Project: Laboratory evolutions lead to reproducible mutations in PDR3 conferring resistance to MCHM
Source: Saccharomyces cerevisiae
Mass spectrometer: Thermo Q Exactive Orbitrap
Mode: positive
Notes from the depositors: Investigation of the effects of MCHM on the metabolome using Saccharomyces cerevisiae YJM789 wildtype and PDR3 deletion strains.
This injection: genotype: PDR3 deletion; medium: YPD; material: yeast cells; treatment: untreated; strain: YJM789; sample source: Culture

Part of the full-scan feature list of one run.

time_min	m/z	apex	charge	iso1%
0.81	311.147	1.1e5	-	-
0.81	570.457	1.1e5	-	-
0.81	355.282	9.7e4	-	-
0.81	706.437	8.6e4	-	-
0.81	91.055	8.6e4	-	-
0.81	334.338	8.1e4	-	-
0.81	462.306	8.0e4	-	-
0.83	124.076	1.6e6	-	-
0.83	341.266	1.5e6	1	19
0.83	217.105	1.3e6	-	-
0.83	106.046	6.1e5	-	-
0.83	107.967	4.2e5	-	-
0.83	429.319	3.3e5	-	-
0.83	181.097	3.0e5	-	-
0.83	149.056	2.6e5	-	-
0.83	399.272	2.1e5	-	-
0.83	168.100	2.0e5	-	-
0.83	101.116	1.8e5	-	-
0.83	389.251	1.6e5	-	-
0.83	174.149	1.5e5	-	-
0.83	443.334	1.5e5	-	-
0.83	132.003	1.1e5	-	-
0.83	399.308	1.1e5	-	-
0.83	75.094	1.0e5	-	-
0.83	236.128	1.0e5	-	-
0.83	82.049	8.6e4	-	-
0.83	329.230	7.9e4	-	-
0.84	141.102	7.0e5	-	-
0.84	102.103	6.8e5	-	-
0.84	109.077	5.4e5	-	-
0.84	87.092	3.6e5	-	-
0.84	413.324	3.5e5	-	-
0.84	147.115	3.0e5	-	-
0.84	87.045	1.7e5	-	-
0.84	473.345	1.4e5	-	-
0.84	249.108	1.3e5	-	-
0.84	383.277	1.3e5	-	-
0.84	271.090	1.1e5	-	-
0.84	176.129	1.1e5	-	-
0.84	106.040	9.4e4	-	-
0.84	446.275	8.4e4	-	-
0.84	374.254	8.3e4	-	-
0.85	133.076	2.5e6	1	6
0.85	166.087	2.2e6	1	12
0.85	124.087	1.3e6	-	-
0.85	229.155	8.1e5	1	10
0.85	207.113	3.8e5	-	-
0.85	202.144	3.7e5	-	-
0.85	265.097	3.7e5	-	-
0.85	148.994	2.8e5	-	-
0.85	155.129	2.7e5	-	-
0.85	195.161	2.6e5	-	-
0.85	383.193	2.1e5	-	-
0.85	114.103	1.9e5	-	-
0.85	405.174	1.3e5	-	-
0.85	369.189	1.2e5	-	-
0.85	199.144	1.1e5	-	-
0.85	231.084	1.1e5	-	-
0.85	237.135	1.1e5	-	-
0.85	152.107	9.6e4	-	-
0.85	395.168	9.5e4	-	-
0.85	287.147	8.6e4	-	-
0.85	367.173	7.7e4	-	-
0.87	144.102	2.4e6	-	-
0.87	241.155	7.0e5	1	13
0.87	355.246	2.6e5	-	-
0.87	579.387	1.6e5	-	-
0.87	215.139	1.4e5	-	-
0.87	448.291	1.3e5	-	-
0.87	88.088	1.2e5	-	-
0.87	376.233	1.2e5	-	-
0.87	711.393	1.2e5	-	-
0.87	380.228	9.8e4	-	-
0.87	369.225	9.5e4	-	-
0.87	145.076	9.3e4	-	-
0.87	189.102	8.4e4	-	-
0.87	137.096	7.6e4	-	-
0.88	106.069	1.1e6	-	-
0.88	223.144	2.8e5	-	-
0.88	379.159	2.8e5	-	-
0.88	213.103	2.3e5	-	-
0.88	289.154	1.2e5	-	-
0.88	126.103	1.1e5	-	-
0.88	390.249	1.0e5	-	-
0.88	348.238	8.8e4	-	-
0.89	85.077	8.5e5	-	-
0.89	144.081	8.5e5	-	-
0.89	161.108	6.4e5	-	-
0.89	357.177	6.2e5	1	18
0.89	164.093	4.1e5	-	-
0.89	160.108	3.8e5	-	-
0.89	89.043	3.1e5	-	-
0.89	295.152	1.6e5	-	-
0.89	364.233	1.6e5	-	-
0.89	191.082	1.5e5	-	-
0.89	211.109	1.4e5	-	-
0.89	227.139	1.3e5	-	-
0.89	245.100	1.1e5	-	-
0.89	390.187	9.7e4	-	-
0.89	323.147	7.6e4	-	-
0.89	383.204	7.1e4	-	-
0.91	174.124	6.2e5	-	-
0.91	100.088	5.4e5	-	-
0.91	80.949	3.7e5	-	-
0.91	137.071	3.3e5	-	-
0.91	231.113	2.2e5	-	-
0.91	125.071	1.9e5	-	-
0.91	228.098	1.5e5	-	-
0.91	119.061	1.4e5	-	-
0.91	313.163	9.7e4	-	-
0.91	709.515	9.1e4	-	-
0.91	362.217	9.0e4	-	-
0.91	334.295	8.6e4	-	-
0.91	392.228	8.1e4	-	-
0.92	177.051	7.3e5	-	-
0.92	221.015	2.6e5	-	-
0.92	437.193	1.7e5	-	-
0.92	284.124	1.6e5	-	-
0.92	127.087	1.5e5	-	-
0.92	302.306	1.0e5	-	-
0.92	336.202	9.6e4	-	-
0.92	340.223	9.3e4	-	-
0.92	185.129	9.2e4	-	-
0.92	97.065	8.2e4	-	-
0.93	172.072	1.5e6	-	-
0.93	184.097	1.3e6	-	-
0.93	191.049	7.7e5	-	-
0.93	194.068	6.9e5	-	-
0.93	252.013	4.0e5	-	-
0.93	158.154	3.7e5	-	-
0.93	152.071	3.0e5	-	-
0.93	258.109	2.8e5	-	-
0.93	283.073	1.5e5	-	-
0.93	154.038	1.4e5	-	-
0.93	158.118	1.3e5	-	-
0.93	418.146	1.2e5	-	-
0.93	318.191	1.1e5	-	-
0.93	444.309	9.7e4	-	-
0.93	320.207	9.3e4	-	-
0.93	390.212	8.8e4	-	-
0.93	314.208	8.6e4	-	-
0.93	397.220	8.0e4	-	-
0.93	143.118	7.5e4	-	-
0.93	169.086	7.0e4	-	-
0.95	81.034	8.8e5	-	-
0.95	90.092	4.2e5	-	-
0.95	141.999	3.6e5	-	-
0.95	205.097	2.7e5	-	-
0.95	98.061	2.5e5	-	-
0.95	201.233	2.3e5	-	-
0.95	186.039	2.2e5	-	-
0.95	146.093	1.9e5	-	-
0.95	602.463	1.4e5	-	-
0.95	167.082	1.2e5	-	-
0.95	358.161	1.1e5	-	-
0.95	453.168	9.1e4	-	-
0.95	466.374	7.3e4	-	-
0.96	164.057	1.2e6	-	-
0.96	194.104	2.2e5	-	-
0.96	247.093	1.8e5	-	-
0.96	269.150	1.3e5	-	-
0.96	114.128	8.9e4	-	-
0.96	126.067	8.1e4	-	-
0.97	259.093	1.6e6	1	12
0.97	460.270	7.1e5	1	28
0.97	282.120	6.3e5	-	-
0.97	169.097	5.8e5	-	-
0.97	210.113	5.5e5	-	-
0.97	205.064	4.8e5	-	-
0.97	71.061	3.5e5	-	-
0.97	303.057	2.2e5	-	-
0.97	408.259	1.3e5	-	-
0.97	141.066	1.2e5	-	-
0.97	406.244	1.0e5	-	-
0.97	141.091	9.7e4	-	-
0.97	388.269	7.6e4	-	-
0.99	140.068	1.8e6	-	-
0.99	217.082	8.2e5	-	-
0.99	96.045	7.0e5	-	-
0.99	186.088	3.4e5	-	-
0.99	277.103	3.4e5	-	-
0.99	169.061	3.0e5	-	-
0.99	493.229	2.4e5	-	-
0.99	261.046	1.7e5	-	-
0.99	299.085	1.7e5	-	-
0.99	272.161	1.4e5	-	-
0.99	161.071	1.2e5	-	-
0.99	239.225	1.2e5	-	-
0.99	344.316	9.2e4	-	-
1.00	58.066	1.3e6	-	-
1.00	188.128	5.8e5	-	-
1.00	216.098	4.7e5	-	-
1.00	462.196	1.9e5	-	-
1.00	171.113	1.3e5	-	-
1.00	142.123	1.2e5	-	-
1.00	211.194	8.7e4	-	-
1.00	86.061	8.0e4	-	-
1.01	196.097	1.5e6	1	11
1.01	175.087	1.2e6	-	-
1.01	154.086	6.2e5	-	-
1.01	440.214	5.0e5	-	-
1.01	168.102	1.8e5	-	-
1.01	121.975	1.5e5	-	-
1.01	222.113	1.0e5	-	-
1.01	166.098	9.7e4	-	-
1.03	243.113	1.7e6	1	16
1.03	59.074	1.7e6	-	-
1.03	245.161	9.2e5	-	-
1.03	219.207	7.8e5	-	-
1.03	313.176	6.8e5	1	23
1.03	263.197	3.2e5	-	-
1.03	191.176	2.7e5	-	-
1.03	112.520	2.3e5	-	-
1.03	184.108	2.3e5	-	-
1.03	284.080	2.1e5	-	-
1.03	215.103	1.4e5	-	-
1.03	343.161	1.2e5	-	-
1.03	198.027	1.2e5	-	-
1.03	155.107	1.0e5	-	-
1.03	182.023	1.0e5	-	-
1.04	119.084	1.8e6	-	-
1.04	537.169	5.4e5	-	-
1.04	307.044	4.8e5	-	-
1.04	321.202	3.4e5	-	-
1.04	138.043	3.1e5	-	-
1.04	221.186	3.1e5	-	-
1.04	236.163	3.0e5	-	-
1.04	332.097	2.7e5	-	-
1.04	215.984	2.5e5	-	-
1.04	408.149	2.5e5	-	-
1.04	273.121	2.4e5	-	-
1.04	199.087	2.0e5	-	-
1.04	65.014	1.6e5	-	-
1.04	252.007	1.6e5	-	-
1.04	149.046	1.5e5	-	-
1.04	428.177	1.5e5	-	-
1.04	244.177	1.5e5	-	-
1.04	225.124	1.2e5	-	-
1.04	320.287	1.2e5	-	-
1.04	178.073	9.3e4	-	-
1.04	117.111	8.7e4	-	-
1.05	132.531	1.9e6	-	-
1.05	245.077	9.3e5	-	-
1.05	90.508	6.2e5	-	-
1.05	455.214	6.1e5	-	-
1.05	113.017	3.9e5	-	-
1.05	181.015	3.0e5	-	-
1.05	133.033	2.3e5	-	-
1.05	120.026	2.2e5	-	-
1.05	388.254	1.9e5	-	-
1.05	258.145	1.8e5	-	-
1.05	477.196	1.7e5	-	-
1.05	82.946	1.7e5	-	-
1.05	174.957	1.5e5	-	-
1.05	532.291	1.5e5	-	-
1.05	183.010	1.5e5	-	-
1.05	112.896	1.5e5	-	-
1.05	134.118	1.4e5	-	-
1.05	270.085	1.4e5	-	-
1.05	217.980	1.1e5	-	-
1.05	244.206	1.0e5	-	-
1.07	191.151	4.2e5	-	-
1.07	136.062	4.1e5	-	-
1.07	550.251	2.4e5	-	-
1.07	329.146	1.8e5	-	-
1.07	106.951	1.8e5	-	-
1.07	175.955	1.7e5	-	-
1.07	207.159	1.4e5	-	-
1.07	542.353	1.0e5	-	-
1.07	284.170	9.7e4	-	-
1.07	185.989	7.9e4	-	-
1.08	355.161	1.2e6	-	-
1.08	186.981	6.2e5	-	-
1.08	118.106	5.5e5	-	-
1.08	406.172	4.4e5	-	-
1.08	83.058	4.3e5	-	-
1.08	176.067	3.9e5	-	-
1.08	158.040	3.6e5	-	-
1.08	133.530	3.2e5	-	-
1.08	209.059	3.2e5	-	-
1.08	119.093	3.0e5	-	-
1.08	328.151	2.9e5	-	-
1.08	263.087	2.6e5	-	-
1.08	122.925	2.3e5	-	-
1.08	192.033	2.0e5	-	-
1.08	112.051	1.2e5	-	-
1.08	487.360	9.2e4	-	-
1.09	81.045	1.7e6	-	-
1.09	121.060	3.5e5	-	-
1.09	319.114	2.7e5	-	-
1.09	118.072	2.6e5	-	-
1.09	454.230	1.8e5	-	-
1.09	133.061	1.8e5	-	-
1.09	330.130	1.5e5	-	-
1.09	79.030	1.5e5	-	-
1.09	579.387	1.2e5	-	-
1.09	199.181	1.1e5	-	-
1.11	254.077	1.1e6	-	-
1.11	237.087	3.0e5	-	-
1.11	112.520	2.6e5	-	-
1.11	299.160	2.4e5	-	-
1.11	279.192	2.4e5	-	-
1.11	184.083	2.0e5	-	-
1.11	236.998	1.8e5	-	-
1.11	375.187	1.5e5	-	-
1.11	414.198	1.1e5	-	-
1.12	118.066	1.8e6	1	13
1.12	377.146	1.2e6	1	17
1.12	93.071	1.0e6	-	-
1.12	103.055	7.7e5	-	-
1.12	144.081	7.6e5	-	-
1.12	179.118	6.5e5	-	-
1.12	226.012	6.1e5	-	-
1.12	57.046	4.9e5	-	-
1.12	91.055	4.7e5	-	-
1.12	162.092	4.3e5	-	-
1.12	173.079	3.7e5	-	-
1.12	77.039	3.1e5	-	-
1.12	230.114	3.1e5	-	-
1.12	399.127	2.6e5	-	-
1.12	124.040	1.1e5	-	-
1.12	230.169	1.0e5	-	-
1.12	272.259	1.0e5	-	-
1.13	263.139	1.9e6	1	20
1.13	298.115	9.8e5	-	-
1.13	230.077	3.5e5	-	-
1.13	245.136	2.2e5	-	-
1.13	286.311	1.9e5	-	-
1.13	360.290	1.9e5	-	-
1.13	262.180	1.5e5	-	-
1.13	473.345	1.4e5	-	-
1.13	188.979	9.7e4	-	-
1.15	184.986	1.5e6	-	-
1.15	152.057	5.2e5	-	-
1.15	132.035	5.1e5	-	-
1.15	393.223	4.9e5	-	-
1.15	228.008	2.7e5	-	-
1.15	323.091	2.0e5	-	-
1.15	172.976	1.3e5	-	-
1.15	468.420	1.2e5	-	-
1.15	208.016	1.1e5	-	-
1.15	314.342	1.0e5	-	-
1.15	228.233	1.0e5	-	-
1.15	235.202	9.0e4	-	-
1.15	364.233	8.3e4	-	-
1.16	132.033	3.2e5	-	-
1.16	202.083	3.2e5	-	-
1.16	223.989	3.1e5	-	-
1.16	110.522	2.9e5	-	-
1.16	119.093	2.5e5	-	-
1.16	469.204	2.2e5	-	-
1.16	326.378	1.5e5	-	-
1.16	140.986	1.4e5	-	-
1.16	318.279	1.3e5	-	-
1.16	288.253	8.4e4	-	-
1.17	258.109	2.1e6	-	-
1.17	118.082	1.6e6	-	-
1.17	118.083	1.4e6	-	-
1.17	264.108	1.1e6	1	14
1.17	285.083	7.2e5	-	-
1.17	112.021	6.0e5	-	-
1.17	277.086	4.0e5	-	-
1.17	153.041	3.8e5	-	-
1.17	336.067	3.2e5	-	-
1.17	248.088	2.6e5	-	-
1.17	141.984	2.5e5	-	-
1.17	91.505	2.3e5	-	-
1.17	527.247	1.9e5	-	-
1.17	248.174	1.6e5	-	-
1.17	103.070	1.5e5	-	-
1.17	207.018	1.5e5	-	-
1.17	200.238	1.1e5	-	-
1.17	246.243	1.1e5	-	-
1.17	89.072	1.1e5	-	-
1.17	82.049	7.6e4	-	-
1.19	244.093	1.1e6	-	-
1.19	314.085	1.0e6	-	-
1.19	245.077	9.8e5	-	-
1.19	100.012	7.1e5	-	-
1.19	91.006	5.6e5	-	-
1.19	276.119	3.6e5	-	-
1.19	359.156	3.5e5	-	-
1.19	256.082	3.4e5	-	-
1.19	216.981	3.3e5	-	-
1.19	138.078	3.2e5	-	-
1.19	238.071	2.5e5	-	-
1.19	74.095	2.4e5	-	-
1.19	316.114	2.2e5	-	-
1.19	117.139	2.0e5	-	-
1.19	330.337	1.6e5	-	-
1.19	165.983	1.6e5	-	-
1.19	328.321	1.5e5	-	-
1.19	141.091	1.3e5	-	-
1.20	185.984	1.5e6	-	-
1.20	175.087	1.5e6	1	13
1.20	379.208	4.2e5	-	-
1.20	346.234	2.5e5	-	-
1.20	344.316	1.3e5	-	-
1.20	217.980	1.2e5	-	-
1.21	211.144	3.8e5	-	-
